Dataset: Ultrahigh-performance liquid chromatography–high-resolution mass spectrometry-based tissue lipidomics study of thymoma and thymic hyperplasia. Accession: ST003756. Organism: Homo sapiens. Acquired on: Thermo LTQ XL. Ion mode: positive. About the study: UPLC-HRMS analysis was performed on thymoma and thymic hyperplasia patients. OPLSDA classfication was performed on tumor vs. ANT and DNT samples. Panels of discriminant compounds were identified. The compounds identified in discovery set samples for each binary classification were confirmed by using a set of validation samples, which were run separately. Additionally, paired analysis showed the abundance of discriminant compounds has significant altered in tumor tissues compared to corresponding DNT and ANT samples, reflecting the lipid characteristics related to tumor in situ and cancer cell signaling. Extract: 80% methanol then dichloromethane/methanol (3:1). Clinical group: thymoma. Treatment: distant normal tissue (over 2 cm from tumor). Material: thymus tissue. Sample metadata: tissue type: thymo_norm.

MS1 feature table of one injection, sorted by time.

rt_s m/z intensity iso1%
949 273.493 5.5e3 -
949 757.630 4.9e3 -
949 664.657 3.7e3 60
949 974.835 3.7e3 -
949 696.684 2.6e3 -
949 198.669 2.5e3 -
950 850.295 5.7e3 -
950 652.657 3.7e3 -
950 877.767 2.7e3 -
950 201.007 2.6e3 -
951 948.338 3.1e4 65
951 920.767 2.3e4 49
951 102.369 1.2e4 -
951 158.081 5.7e3 -
951 828.688 3.6e3 -
951 167.154 2.7e3 -
951 326.268 2.5e3 -
952 892.736 1.8e4 61
952 102.258 1.5e4 -
952 910.803 9.6e3 52
952 134.986 9.3e3 -
953 882.772 7.2e3 52
953 838.746 4.8e3 61
953 236.112 3.3e3 -
953 389.395 2.7e3 -
953 698.663 2.6e3 -
953 239.148 2.5e3 -
954 1083.325 5.1e4 94
954 1082.324 4.5e4 -
954 117.146 2.7e4 -
954 117.257 2.5e4 -
954 117.368 2.4e4 -
954 198.680 5.3e3 -
954 1106.308 3.9e3 -
954 1105.300 3.4e3 -
954 182.164 2.7e3 -
954 694.668 2.5e3 -
955 712.642 3.7e4 38
955 628.599 1.3e4 46
955 971.843 3.9e3 -
